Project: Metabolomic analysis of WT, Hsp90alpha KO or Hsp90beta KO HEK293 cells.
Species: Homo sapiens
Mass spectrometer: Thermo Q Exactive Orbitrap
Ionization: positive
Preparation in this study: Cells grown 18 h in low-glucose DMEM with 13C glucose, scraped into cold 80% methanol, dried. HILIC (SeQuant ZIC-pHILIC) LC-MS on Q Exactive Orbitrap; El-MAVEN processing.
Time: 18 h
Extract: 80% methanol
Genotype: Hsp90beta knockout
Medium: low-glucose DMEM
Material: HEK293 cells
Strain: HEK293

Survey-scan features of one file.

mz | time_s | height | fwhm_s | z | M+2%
87.354 | 485 | 1.8e5 | 6 | - | -
307.639 | 485 | 1.6e5 | 6 | - | -
318.623 | 485 | 9.6e4 | 6 | - | -
237.477 | 485 | 7.3e4 | 7 | - | -
412.130 | 485 | 6.0e4 | 10 | - | -
277.047 | 485 | 5.8e4 | 16 | - | -
198.087 | 485 | 5.2e4 | 18 | - | -
332.089 | 485 | 5.1e4 | 7 | - | -
251.110 | 485 | 4.9e4 | 8 | - | -
333.056 | 485 | 2.9e4 | 10 | - | -
88.112 | 487 | 3.9e5 | 151 | - | -
231.134 | 487 | 3.1e5 | 11 | - | -
122.096 | 487 | 3.1e5 | 179 | - | -
239.087 | 487 | 2.9e5 | 18 | 1 | -
156.102 | 487 | 2.7e5 | 16 | - | -
250.107 | 487 | 2.3e5 | 7 | 2 | -
406.125 | 487 | 2.0e5 | 10 | 1 | -
483.229 | 487 | 2.0e5 | 8 | - | -
154.026 | 487 | 1.9e5 | 12 | - | -
87.356 | 487 | 1.8e5 | 10 | - | -
332.076 | 487 | 1.5e5 | 8 | - | -
535.184 | 487 | 1.2e5 | 7 | - | -
521.189 | 487 | 1.1e5 | 7 | - | -
614.270 | 487 | 9.0e4 | 7 | - | -
193.579 | 487 | 9.0e4 | 8 | - | -
275.097 | 487 | 8.6e4 | 11 | - | -
294.129 | 487 | 7.5e4 | 11 | - | -
428.187 | 487 | 6.6e4 | 6 | - | -
121.087 | 487 | 6.2e4 | 12 | - | -
598.292 | 487 | 5.9e4 | 5 | - | -
88.669 | 487 | 5.9e4 | 6 | - | -
354.058 | 487 | 5.6e4 | 6 | - | -
263.061 | 487 | 5.4e4 | 15 | - | -
201.061 | 487 | 5.2e4 | 15 | - | -
70.903 | 487 | 4.6e4 | 6 | - | -
120.084 | 488 | 2.8e5 | 12 | - | -
160.097 | 488 | 2.7e5 | 17 | - | -
214.038 | 488 | 2.1e5 | 15 | - | -
327.158 | 488 | 1.5e5 | 17 | - | -
313.125 | 488 | 1.2e5 | 15 | - | -
562.202 | 488 | 1.2e5 | 10 | 1 | -
484.232 | 488 | 1.1e5 | 10 | - | -
231.760 | 488 | 1.0e5 | 7 | - | -
71.381 | 488 | 7.4e4 | 6 | - | -
80.948 | 488 | 6.9e4 | 42 | - | -
241.154 | 488 | 6.9e4 | 18 | - | -
234.598 | 488 | 6.5e4 | 6 | - | -
226.247 | 488 | 5.6e4 | 12 | - | -
447.139 | 488 | 5.6e4 | 6 | - | -
198.061 | 488 | 5.5e4 | 12 | - | -
220.927 | 488 | 4.7e4 | 8 | - | -
237.452 | 488 | 4.0e4 | 8 | - | -
351.082 | 488 | 3.8e4 | 12 | - | -
420.120 | 488 | 3.2e4 | 7 | - | -
107.967 | 489 | 1.7e5 | 17 | - | -
329.101 | 489 | 1.5e5 | 12 | 1 | -
87.357 | 489 | 1.1e5 | 12 | - | -
115.080 | 489 | 9.4e4 | 15 | - | -
143.081 | 489 | 9.1e4 | 48 | - | -
308.141 | 489 | 7.5e4 | 7 | - | -
148.993 | 489 | 6.7e4 | 31 | - | -
114.114 | 489 | 6.2e4 | 13 | - | -
144.138 | 489 | 5.8e4 | 6 | - | -
124.039 | 489 | 4.9e4 | 68 | - | -
117.077 | 490 | 2.0e5 | 8 | - | -
70.432 | 490 | 5.9e4 | 9 | - | -
146.092 | 490 | 4.4e4 | 11 | - | -
426.122 | 490 | 4.0e4 | 13 | - | -
513.186 | 492 | 2.5e5 | 7 | 1 | -
628.249 | 492 | 1.5e5 | 9 | 1 | 27
87.359 | 492 | 9.6e4 | 9 | - | -
87.358 | 492 | 7.6e4 | 7 | - | -
311.059 | 492 | 7.4e4 | 10 | - | -
535.168 | 492 | 7.1e4 | 7 | - | -
133.076 | 492 | 6.5e4 | 17 | - | -
274.059 | 492 | 5.5e4 | 9 | - | -
612.272 | 492 | 5.0e4 | 6 | - | -
228.984 | 492 | 3.9e4 | 7 | - | -
176.008 | 492 | 3.6e4 | 16 | - | -
70.431 | 492 | 3.2e4 | 13 | - | -
382.145 | 493 | 3.6e5 | 9 | 1 | -
404.127 | 493 | 2.4e5 | 9 | 1 | -
289.077 | 493 | 2.1e5 | 10 | - | -
420.104 | 493 | 1.8e5 | 10 | 1 | -
664.211 | 493 | 1.5e5 | 7 | 1 | -
404.140 | 493 | 1.5e5 | 11 | 1 | 14
203.139 | 493 | 1.5e5 | 17 | - | -
87.350 | 493 | 1.2e5 | 6 | - | -
497.208 | 493 | 9.1e4 | 9 | 1 | -
264.149 | 493 | 7.0e4 | 32 | - | -
426.109 | 493 | 5.5e4 | 9 | - | -
334.160 | 493 | 5.2e4 | 15 | - | -
124.076 | 493 | 4.5e4 | 62 | - | -
112.076 | 493 | 3.4e4 | 22 | - | -
241.085 | 493 | 3.2e4 | 19 | - | -
219.097 | 494 | 1.6e5 | 21 | - | -
158.092 | 494 | 1.0e5 | 16 | - | -
440.101 | 494 | 8.5e4 | 10 | - | -
308.109 | 494 | 7.7e4 | 11 | - | -
267.095 | 494 | 6.1e4 | 6 | - | -
